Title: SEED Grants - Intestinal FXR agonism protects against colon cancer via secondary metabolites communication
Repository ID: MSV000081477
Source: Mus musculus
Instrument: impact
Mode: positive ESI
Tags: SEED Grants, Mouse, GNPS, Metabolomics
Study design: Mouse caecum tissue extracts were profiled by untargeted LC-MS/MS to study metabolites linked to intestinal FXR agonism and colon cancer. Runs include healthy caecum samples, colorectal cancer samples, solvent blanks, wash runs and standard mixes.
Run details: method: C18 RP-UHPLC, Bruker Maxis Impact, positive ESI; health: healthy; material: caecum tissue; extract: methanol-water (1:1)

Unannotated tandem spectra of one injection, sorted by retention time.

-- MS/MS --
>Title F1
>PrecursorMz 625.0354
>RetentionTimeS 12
No.	Peak m/z	norm. int.
1	623.031	346
2	622.028	999
3	558.018	56
4	541.010	35
5	540.006	164
6	477.988	60
7	475.994	40
8	455.986	31
9	415.969	33
10	413.976	22
11	393.971	39
12	331.954	25

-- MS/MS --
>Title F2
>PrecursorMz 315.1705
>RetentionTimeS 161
No.	Peak m/z	norm. int.
1	315.171	738
2	313.178	30
3	216.120	125
4	215.118	999
5	214.112	28
6	213.100	21
7	192.112	39
8	188.101	24
9	186.148	33
10	175.018	24
11	173.068	21
12	168.160	24
13	163.049	21
14	153.067	25
15	150.089	21
16	150.067	25
17	149.063	35
18	139.047	37
19	112.081	22
20	107.054	22
21	105.031	55
22	95.086	21

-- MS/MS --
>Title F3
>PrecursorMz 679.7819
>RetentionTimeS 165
No.	Peak m/z	norm. int.
1	679.784	117
2	666.779	32
3	637.748	42
4	637.260	42
5	623.036	32
6	622.024	290
7	540.006	39
8	535.227	34
9	457.728	30
10	456.725	221
11	393.105	34
12	365.095	36
13	363.089	142
14	362.084	640
15	345.087	30
16	344.073	36
17	314.126	30
18	246.098	57
19	214.088	35
20	151.079	90
21	150.077	999
22	137.052	34

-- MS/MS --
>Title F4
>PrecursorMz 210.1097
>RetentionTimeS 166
No.	Peak m/z	norm. int.
1	194.134	93
2	194.071	999
3	193.136	794
4	191.152	95
5	185.075	157
6	184.085	459
7	184.060	135
8	169.079	61
9	167.061	188
10	158.061	84
11	157.074	325
12	156.071	67
13	151.113	93
14	140.047	324
15	130.066	371
16	121.079	66
17	117.057	68
18	110.066	65
19	109.073	275
20	96.071	71
21	91.063	64
22	81.044	212

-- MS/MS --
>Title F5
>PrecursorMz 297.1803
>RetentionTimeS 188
No.	Peak m/z	norm. int.
1	297.180	810
2	295.168	104
3	280.173	306
4	279.173	999
5	261.155	135
6	252.106	98
7	249.152	147
8	237.157	219
9	225.103	137
10	219.146	101
11	209.106	94
12	207.124	114
13	193.133	114
14	166.127	92
15	162.085	111
16	161.072	112
17	145.051	249
18	141.065	193
19	139.109	185
20	123.054	838
21	109.041	92
22	98.956	96

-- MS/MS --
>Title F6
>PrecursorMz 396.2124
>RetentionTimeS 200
No.	Peak m/z	norm. int.
1	396.215	999
2	378.206	50
3	352.231	61
4	291.171	41
5	284.176	45
6	283.169	76
7	268.119	43
8	254.114	39
9	253.104	48
10	237.156	45
11	211.106	39
12	210.149	138
13	208.109	94
14	198.126	42
15	193.101	59
16	192.140	53
17	157.104	39
18	141.102	44
19	140.143	58
20	136.084	38
21	120.080	137
22	111.077	41

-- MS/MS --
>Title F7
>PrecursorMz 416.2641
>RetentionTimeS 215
No.	Peak m/z	norm. int.
1	416.265	52
2	414.226	61
3	380.243	72
4	317.182	162
5	316.176	574
6	298.161	142
7	294.152	86
8	288.183	55
9	270.170	54
10	253.076	69
11	252.161	93
12	244.153	162
13	234.149	60
14	231.140	113
15	230.138	999
16	226.140	60
17	220.132	57
18	213.131	55
19	209.130	58
20	202.144	145
21	184.138	61
22	158.122	57

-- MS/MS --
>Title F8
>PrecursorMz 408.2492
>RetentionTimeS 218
No.	Peak m/z	norm. int.
1	408.251	326
2	341.203	22
3	340.196	93
4	339.190	420
5	332.123	24
6	321.180	34
7	293.183	24
8	266.183	27
9	253.163	128
10	252.159	999
11	235.153	26
12	234.148	150
13	224.164	87
14	216.139	54
15	158.058	30
16	146.061	20
17	141.063	20
18	136.075	38
19	131.083	26
20	130.085	29
21	124.076	29
22	120.083	40

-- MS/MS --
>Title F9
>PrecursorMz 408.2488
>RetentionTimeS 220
No.	Peak m/z	norm. int.
1	408.251	265
2	406.257	115
3	389.214	85
4	339.192	121
5	321.209	96
6	293.225	80
7	293.184	104
8	280.196	94
9	277.173	104
10	264.085	95
11	262.181	110
12	253.158	125
13	252.158	999
14	250.179	97
15	234.092	84
16	233.127	89
17	224.168	90
18	224.151	91
19	211.146	128
20	159.112	93
21	136.085	87
22	110.072	84

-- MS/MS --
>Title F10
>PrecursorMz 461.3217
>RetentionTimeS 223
No.	Peak m/z	norm. int.
1	311.220	328
2	294.215	164
3	293.209	999
4	276.205	133
5	275.203	228
6	265.216	132
7	257.183	137
8	196.130	149
9	195.135	112
10	193.121	148
11	181.121	183
12	175.106	190
13	167.105	106
14	165.130	146
15	158.080	216
16	157.100	183
17	151.112	131
18	149.097	147
19	139.114	199
20	120.078	121
21	116.072	361
22	112.075	126

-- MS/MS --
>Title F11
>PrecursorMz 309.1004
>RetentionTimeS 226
No.	Peak m/z	norm. int.
1	309.101	191
2	290.215	67
3	280.074	30
4	279.088	40
5	278.079	196
6	277.075	999
7	268.073	27
8	259.066	128
9	248.051	55
10	247.062	154
11	246.056	475
12	219.066	31
13	218.061	140
14	217.053	43
15	214.081	23
16	209.033	39
17	205.082	25
18	203.037	40
19	185.083	33
20	177.037	51
21	174.087	30
22	173.075	42

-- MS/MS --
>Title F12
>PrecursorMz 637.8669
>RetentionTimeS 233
No.	Peak m/z	norm. int.
1	404.229	127
2	385.185	96
3	376.231	85
4	327.248	125
5	326.243	383
6	306.139	78
7	286.153	228
8	284.140	271
9	263.136	225
10	261.127	95
11	256.141	137
12	228.177	207
13	227.176	999
14	201.126	90
15	200.186	165
16	200.142	91
17	199.183	830
18	199.144	195
19	185.165	233
20	175.120	101
21	171.147	156
22	136.076	228

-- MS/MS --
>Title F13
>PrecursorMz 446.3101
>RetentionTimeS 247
No.	Peak m/z	norm. int.
1	446.305	147
2	332.206	195
3	302.197	170
4	293.212	89
5	261.189	61
6	260.184	186
7	254.173	66
8	238.185	56
9	230.174	158
10	224.168	69
11	184.168	108
12	162.075	52
13	161.099	61
14	160.096	999
15	142.086	301
16	140.071	77
17	137.047	342
18	121.102	54
19	119.086	56
20	105.068	63
21	101.063	78
22	100.075	52

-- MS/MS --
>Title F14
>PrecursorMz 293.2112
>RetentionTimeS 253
No.	Peak m/z	norm. int.
1	291.188	71
2	277.227	91
3	275.222	375
4	274.216	999
5	249.068	59
6	246.221	393
7	228.167	51
8	213.077	57
9	201.130	51
10	190.158	49
11	176.143	93
12	165.124	62
13	165.070	61
14	163.133	191
15	162.069	53
16	151.108	60
17	149.098	75
18	140.147	56
19	121.088	49
20	120.080	217
21	116.054	49
22	103.056	59

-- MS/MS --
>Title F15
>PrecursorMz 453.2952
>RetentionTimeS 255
No.	Peak m/z	norm. int.
1	453.299	144
2	451.280	113
3	450.280	36
4	434.275	32
5	433.272	41
6	323.202	41
7	281.180	31
8	279.214	32
9	267.174	36
10	184.096	37
11	183.116	38
12	168.035	87
13	157.105	34
14	147.116	44
15	143.075	41
16	142.072	55
17	141.065	642
18	139.050	40
19	133.101	57
20	125.093	33
21	124.060	90
22	123.056	999

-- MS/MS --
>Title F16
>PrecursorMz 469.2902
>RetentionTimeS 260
No.	Peak m/z	norm. int.
1	469.292	999
2	467.274	300
3	453.295	76
4	452.292	61
5	451.279	105
6	449.264	79
7	395.314	79
8	310.224	67
9	293.210	62
10	275.199	72
11	232.153	67
12	211.132	174
13	193.121	62
14	157.116	63
15	155.108	61
16	141.066	246
17	139.050	402
18	133.103	80
19	131.084	76
20	123.053	215
21	121.037	64
22	109.102	66

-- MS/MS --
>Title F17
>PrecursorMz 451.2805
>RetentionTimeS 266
No.	Peak m/z	norm. int.
1	451.282	351
2	449.271	74
3	432.284	58
4	335.193	63
5	305.185	67
6	281.183	88
7	173.137	68
8	165.097	57
9	141.064	77
10	140.052	71
11	139.114	91
12	139.049	999
13	138.117	69
14	138.047	68
15	137.045	451
16	133.100	104
17	125.097	64
18	123.055	201
19	122.041	87
20	121.041	179
21	120.081	95
22	110.070	92

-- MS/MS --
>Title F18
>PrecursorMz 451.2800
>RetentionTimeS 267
No.	Peak m/z	norm. int.
1	451.278	399
2	417.289	67
3	415.282	70
4	315.171	59
5	166.085	87
6	159.115	71
7	145.065	57
8	141.066	177
9	140.068	68
10	140.052	63
11	139.086	188
12	139.050	999
13	137.045	773
14	135.119	69
15	132.104	98
16	123.053	153
17	122.044	57
18	121.098	130
19	121.041	362
20	119.084	110
21	117.072	94
22	111.046	89

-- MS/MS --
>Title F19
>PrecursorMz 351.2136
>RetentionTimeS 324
No.	Peak m/z	norm. int.
1	351.212	999
2	349.323	68
3	335.268	75
4	294.239	179
5	292.111	68
6	274.929	70
7	242.104	72
8	235.143	61
9	225.112	62
10	221.119	79
11	173.119	71
12	167.117	66
13	163.076	62
14	153.109	59
15	152.146	63
16	151.022	87
17	148.078	60
18	145.108	62
19	120.090	70
20	118.066	64
21	115.963	58
22	111.044	66

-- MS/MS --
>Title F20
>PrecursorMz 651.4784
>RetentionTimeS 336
No.	Peak m/z	norm. int.
1	369.188	20
2	339.247	84
3	338.237	287
4	337.233	999
5	337.102	43
6	336.219	164
7	335.217	708
8	334.202	26
9	333.204	43
10	159.094	24

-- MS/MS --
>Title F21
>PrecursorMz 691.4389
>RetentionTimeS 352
No.	Peak m/z	norm. int.
1	430.277	27
2	383.218	27
3	381.267	51
4	381.216	52
5	380.212	200
6	379.208	999
7	378.237	49
8	378.203	32
9	377.224	172
10	375.214	39
11	365.212	28
12	357.173	25
13	338.229	31
14	337.225	45
15	336.222	173
16	335.218	946
17	317.204	51
18	308.169	27
19	277.215	28
20	186.125	35
21	185.099	34
22	180.047	28

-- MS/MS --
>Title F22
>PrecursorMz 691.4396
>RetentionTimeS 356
No.	Peak m/z	norm. int.
1	472.250	28
2	383.219	28
3	380.212	165
4	379.207	771
5	379.144	24
6	377.228	140
7	377.195	53
8	375.229	25
9	359.219	42
10	357.278	23
11	338.221	21
12	337.225	61
13	337.100	21
14	336.222	131
15	335.218	999
16	333.202	33
17	332.109	22
18	294.215	26
19	277.219	33
20	235.133	23
21	195.098	23
22	129.102	26

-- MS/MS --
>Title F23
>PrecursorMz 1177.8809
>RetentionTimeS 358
No.	Peak m/z	norm. int.
1	786.592	53
2	785.589	93
3	767.579	22
4	376.291	39
5	375.288	140
6	359.284	28
7	358.280	238
8	357.277	999
9	339.267	61

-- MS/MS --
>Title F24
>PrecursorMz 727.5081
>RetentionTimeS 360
No.	Peak m/z	norm. int.
1	675.305	49
2	414.264	50
3	413.269	104
4	394.171	43
5	393.164	41
6	383.232	42
7	381.203	44
8	373.205	56
9	372.260	39
10	364.257	38
11	340.270	49
12	337.229	99
13	337.105	40
14	336.219	226
15	335.218	999
16	301.213	95
17	237.114	105
18	213.132	50
19	205.120	38
20	179.103	44
21	159.115	44
22	129.103	47

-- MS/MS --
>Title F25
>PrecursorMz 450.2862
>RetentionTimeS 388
No.	Peak m/z	norm. int.
1	366.266	81
2	327.267	71
3	326.268	999
4	304.267	56
5	281.262	77
6	280.264	386
7	266.200	50
8	257.986	55
9	243.206	47
10	239.232	145
11	212.082	50
12	201.953	51
13	189.995	46
14	189.122	90
15	181.087	46
16	178.035	53
17	166.056	47
18	155.032	50
19	149.023	67
20	136.084	53
21	128.031	68
22	91.053	49

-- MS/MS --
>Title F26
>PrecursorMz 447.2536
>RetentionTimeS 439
No.	Peak m/z	norm. int.
1	445.380	490
2	445.333	54
3	249.158	68
4	187.074	55
5	182.075	84
6	174.133	56
7	171.117	51
8	169.008	53
9	168.019	101
10	167.015	999
11	166.086	63
12	165.065	93
13	165.019	51
14	164.014	111
15	161.090	55
16	139.020	466
17	136.074	79
18	123.044	93
19	121.026	200
20	119.049	67
21	99.025	75
22	93.070	49

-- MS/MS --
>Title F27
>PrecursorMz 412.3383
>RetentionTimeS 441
No.	Peak m/z	norm. int.
1	393.333	580
2	327.233	542
3	318.065	478
4	313.072	461
5	307.332	568
6	289.217	517
7	229.154	589
8	207.118	474
9	203.081	500
10	201.128	461
11	197.042	534
12	185.071	999
13	185.016	478
14	173.141	461
15	173.095	640
16	132.100	807
17	111.079	474
18	111.011	461
19	109.100	897
20	95.089	636
21	93.078	559
22	86.099	632

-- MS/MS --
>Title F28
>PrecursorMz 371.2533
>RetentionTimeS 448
No.	Peak m/z	norm. int.
1	369.291	49
2	343.214	39
3	317.777	42
4	311.289	68
5	283.032	45
6	282.279	38
7	271.904	42
8	265.269	307
9	264.267	999
10	252.267	102
11	233.152	47
12	225.856	40
13	188.067	110
14	184.105	65
15	183.108	39
16	177.126	41
17	171.028	49
18	161.975	44
19	160.074	100
20	158.065	50
21	149.992	40
22	84.937	38

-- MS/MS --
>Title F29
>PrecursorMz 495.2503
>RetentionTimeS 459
No.	Peak m/z	norm. int.
1	493.379	188
2	492.395	62
3	363.210	58
4	363.187	69
5	345.212	58
6	330.247	327
7	329.243	999
8	246.071	57
9	231.143	58
10	228.239	60
11	192.189	56
12	192.048	59
13	188.997	122
14	167.014	63
15	165.054	150
16	163.018	62
17	151.059	57
18	146.106	55
19	137.041	92
20	134.031	60
21	108.098	61
22	97.082	66

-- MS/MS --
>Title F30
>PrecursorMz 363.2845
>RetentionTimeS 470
No.	Peak m/z	norm. int.
1	363.283	999
2	343.192	92
3	227.016	84
4	223.021	101
5	219.032	88
6	218.999	84
7	209.017	120
8	205.032	105
9	198.994	85
10	191.000	108
11	189.003	172
12	185.011	95
13	183.031	134
14	177.012	73
15	173.990	89
16	172.989	141
17	154.998	144
18	151.006	79
19	150.982	80
20	142.977	123
21	140.981	207
22	131.004	120

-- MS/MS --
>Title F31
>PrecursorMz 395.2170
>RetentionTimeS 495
No.	Peak m/z	norm. int.
1	367.196	216
2	209.081	226
3	203.022	222
4	199.024	235
5	190.999	184
6	189.005	870
7	185.007	281
8	181.052	206
9	177.001	310
10	176.985	312
11	174.990	999
12	173.008	339
13	170.993	336
14	167.037	191
15	158.994	355
16	157.014	192
17	153.020	153
18	149.008	169
19	148.961	347
20	145.012	149
21	134.995	205
22	116.980	295

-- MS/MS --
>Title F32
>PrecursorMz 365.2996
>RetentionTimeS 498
No.	Peak m/z	norm. int.
1	365.299	999
2	227.032	82
3	191.006	96
4	189.006	148
5	187.005	199
6	186.008	78
7	185.008	132
8	182.991	97
9	176.991	73
10	174.988	100
11	169.016	99
12	161.009	75
13	160.990	78
14	158.992	82
15	156.981	87
16	154.984	78
17	153.021	92
18	151.007	164
19	149.010	90
20	142.995	73
21	140.982	176
22	131.001	131

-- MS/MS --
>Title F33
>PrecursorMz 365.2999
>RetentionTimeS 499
No.	Peak m/z	norm. int.
1	365.300	999
2	363.141	61
3	345.301	58
4	292.265	59
5	227.143	70
6	223.091	89
7	201.010	133
8	193.011	79
9	192.991	57
10	189.062	57
11	183.029	92
12	171.031	115
13	155.000	76
14	154.965	60
15	151.003	120
16	149.011	129
17	146.991	61
18	140.076	68
19	138.061	59
20	130.979	64
21	92.945	63
22	86.096	59

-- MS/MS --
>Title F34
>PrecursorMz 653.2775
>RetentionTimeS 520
No.	Peak m/z	norm. int.
1	653.278	488
2	599.216	77
3	598.220	312
4	597.217	999
5	543.152	51
6	542.151	164
7	541.154	658
8	485.090	107
9	411.054	31
10	410.061	117
11	409.059	638
12	385.159	32
13	354.008	39
14	352.997	200
15	330.098	41
16	329.093	314
17	311.084	44
18	273.033	77
19	239.045	44
20	197.003	83
21	147.115	113
22	99.026	73

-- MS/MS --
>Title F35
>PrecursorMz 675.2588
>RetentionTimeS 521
No.	Peak m/z	norm. int.
1	675.260	999
2	673.489	37
3	655.269	42
4	599.246	23
5	599.217	27
6	411.055	23
7	409.144	33
8	408.142	87
9	407.138	504
10	381.204	21
11	368.195	17
12	367.187	25
13	365.193	81
14	300.212	18
15	237.111	18
16	235.097	17
17	205.014	52
18	203.018	101
19	195.115	19
20	189.013	25
21	187.006	24
22	185.009	61

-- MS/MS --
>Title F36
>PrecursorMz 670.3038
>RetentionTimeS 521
No.	Peak m/z	norm. int.
1	655.290	96
2	654.281	450
3	653.275	999
4	599.240	75
5	598.216	266
6	597.213	853
7	543.149	106
8	542.155	135
9	541.151	394
10	485.094	131
11	409.056	287
12	381.207	135
13	380.210	90
14	365.196	312
15	363.189	221
16	362.200	157
17	329.094	185
18	237.110	68
19	203.020	403
20	195.065	135
21	185.008	463
22	145.964	82

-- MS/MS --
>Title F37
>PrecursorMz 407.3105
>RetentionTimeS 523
No.	Peak m/z	norm. int.
1	237.111	99
2	235.097	119
3	205.012	97
4	203.019	651
5	201.005	110
6	196.069	100
7	195.075	102
8	187.004	144
9	185.009	999
10	182.994	88
11	181.049	153
12	179.035	146
13	174.995	117
14	171.031	101
15	161.011	155
16	157.012	195
17	151.004	84
18	149.009	174
19	142.997	129
20	142.982	95
21	130.998	214
22	107.084	82

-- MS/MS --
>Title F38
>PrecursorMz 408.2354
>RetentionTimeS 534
No.	Peak m/z	norm. int.
1	367.210	260
2	365.196	253
3	217.032	181
4	213.041	259
5	203.021	390
6	201.019	305
7	199.025	457
8	195.068	285
9	190.998	265
10	189.004	945
11	187.002	259
12	185.009	560
13	183.028	272
14	181.052	353
15	174.989	999
16	172.987	273
17	171.030	296
18	167.034	273
19	165.020	188
20	158.996	194
21	153.023	293
22	131.000	315

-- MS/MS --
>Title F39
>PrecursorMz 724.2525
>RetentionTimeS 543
No.	Peak m/z	norm. int.
1	686.231	104
2	685.227	407
3	684.229	334
4	683.227	999
5	669.197	32
6	667.196	72
7	549.210	26
8	415.110	34
9	184.074	26
10	101.069	43

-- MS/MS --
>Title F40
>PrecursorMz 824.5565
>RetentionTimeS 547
No.	Peak m/z	norm. int.
1	822.552	44
2	807.552	69
3	806.549	56
4	759.974	48
5	580.328	48
6	496.290	98
7	495.286	344
8	494.285	999
9	476.268	95
10	418.210	42
11	407.085	48
12	351.246	48
13	350.241	321
14	287.066	85
15	286.068	270
16	270.279	212
17	268.052	44
18	253.739	48
19	253.272	240
20	252.265	907
21	225.016	46
22	140.077	49

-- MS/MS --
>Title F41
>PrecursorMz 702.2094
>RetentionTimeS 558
No.	Peak m/z	norm. int.
1	430.079	122
2	429.086	256
3	373.085	135
4	372.095	105
5	371.094	220
6	361.038	122
7	360.024	215
8	359.027	514
9	358.062	104
10	357.074	226
11	356.069	368
12	355.067	999
13	341.012	201
14	300.059	178
15	299.060	483
16	285.008	345
17	281.048	166
18	239.093	120
19	225.043	257
20	223.066	396
21	167.051	200
22	149.043	117

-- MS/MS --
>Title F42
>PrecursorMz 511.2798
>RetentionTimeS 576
No.	Peak m/z	norm. int.
1	500.011	53
2	468.430	54
3	443.310	64
4	372.962	65
5	309.989	74
6	287.125	53
7	268.845	54
8	263.247	68
9	262.252	85
10	229.190	81
11	205.189	70
12	190.004	74
13	184.888	68
14	181.932	57
15	177.113	74
16	160.955	112
17	144.958	100
18	142.938	999
19	113.012	68
20	97.090	62

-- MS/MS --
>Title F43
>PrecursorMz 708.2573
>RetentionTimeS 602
No.	Peak m/z	norm. int.
1	708.261	53
2	688.257	35
3	687.230	28
4	686.267	36
5	685.233	79
6	671.214	102
7	670.234	107
8	669.227	674
9	668.721	30
10	668.235	364
11	667.232	999
12	653.194	58
13	651.205	141
14	509.469	31
15	472.339	27
16	471.337	119
17	433.117	36
18	383.076	37
19	333.061	27
20	317.034	42
21	316.061	36
22	257.011	27

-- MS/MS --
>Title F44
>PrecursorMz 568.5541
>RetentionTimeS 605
No.	Peak m/z	norm. int.
1	566.573	35
2	565.334	38
3	328.324	46
4	313.324	38
5	313.269	47
6	312.323	52
7	310.311	53
8	302.232	23
9	301.371	23
10	301.295	67
11	300.288	225
12	283.279	92
13	282.277	265
14	270.277	71
15	265.271	151
16	264.266	999
17	263.067	23
18	253.272	62
19	252.266	212
20	129.003	22
21	111.119	27
22	93.070	24

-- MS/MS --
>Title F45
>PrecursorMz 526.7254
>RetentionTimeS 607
No.	Peak m/z	norm. int.
1	523.593	127
2	510.429	33
3	508.467	28
4	507.496	43
5	488.482	31
6	315.159	29
7	282.276	204
8	270.303	31
9	268.266	27
10	266.272	32
11	265.270	218
12	264.266	999
13	253.265	57
14	252.265	104
15	242.241	38
16	232.081	27
17	208.909	58
18	207.075	34
19	190.900	58
20	184.889	77
21	164.897	31
22	123.114	31

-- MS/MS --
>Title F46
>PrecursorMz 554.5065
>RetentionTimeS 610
No.	Peak m/z	norm. int.
1	518.490	32
2	485.358	35
3	283.274	35
4	282.276	140
5	266.275	34
6	265.270	210
7	264.265	999
8	253.271	67
9	252.264	178
10	149.128	26

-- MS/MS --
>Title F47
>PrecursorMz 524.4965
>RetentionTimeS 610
No.	Peak m/z	norm. int.
1	522.592	548
2	522.043	54
3	521.304	64
4	389.982	50
5	335.085	57
6	283.278	56
7	282.271	123
8	278.185	58
9	265.271	157
10	264.267	999
11	253.265	55
12	252.271	63
13	250.252	111
14	225.216	70
15	213.017	57
16	199.068	56
17	190.900	138
18	177.087	54
19	150.109	50
20	111.113	48
21	82.945	71
22	82.065	78

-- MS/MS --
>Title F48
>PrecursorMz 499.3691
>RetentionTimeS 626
No.	Peak m/z	norm. int.
1	499.369	999
2	429.344	40
3	413.338	48
4	411.317	168
5	366.132	38
6	331.152	35
7	302.821	39
8	284.813	39
9	278.188	35
10	269.836	45
11	243.003	43
12	182.097	47
13	177.111	36
14	176.066	58
15	163.103	43
16	151.039	39
17	137.053	38
18	134.025	86
19	133.021	842

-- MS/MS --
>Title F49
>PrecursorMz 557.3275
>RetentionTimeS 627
No.	Peak m/z	norm. int.
1	500.379	284
2	499.369	999
3	385.159	37
4	365.209	37
5	342.764	44
6	314.856	41
7	301.049	54
8	287.204	48
9	283.282	47
10	271.072	38
11	270.272	44
12	266.276	45
13	202.894	35
14	175.031	55
15	134.025	48
16	133.022	275
17	95.083	43
18	90.977	36
19	82.941	59

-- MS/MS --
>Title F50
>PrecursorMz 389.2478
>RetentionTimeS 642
No.	Peak m/z	norm. int.
1	389.246	999
2	387.265	354
3	387.234	457
4	244.200	60
5	189.118	73
6	167.048	65
7	163.074	60
8	162.059	65
9	149.980	55
10	148.959	57
11	140.981	60
12	129.051	55
13	82.944	90

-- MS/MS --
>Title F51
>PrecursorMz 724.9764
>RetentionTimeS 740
No.	Peak m/z	norm. int.
1	724.980	28
2	713.945	34
3	712.964	26
4	711.952	86
5	704.956	51
6	703.958	347
7	702.962	148
8	701.960	999
9	685.950	70
10	684.977	29
11	683.949	205
12	681.950	115
13	663.967	22
14	639.936	22
15	637.951	42
16	602.024	78
17	583.022	36
18	582.019	70
19	562.006	32
20	143.083	20

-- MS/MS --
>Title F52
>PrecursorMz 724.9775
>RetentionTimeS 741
No.	Peak m/z	norm. int.
1	724.972	24
2	713.960	56
3	711.959	183
4	704.948	41
5	703.961	408
6	702.956	98
7	701.961	999
8	685.950	90
9	684.959	42
10	683.954	181
11	681.958	129
12	663.943	35
13	639.943	30
14	637.946	56
15	622.023	24
16	602.019	91
17	583.020	30
18	582.017	135
19	562.018	25
20	217.139	26
21	136.076	24
22	129.100	27
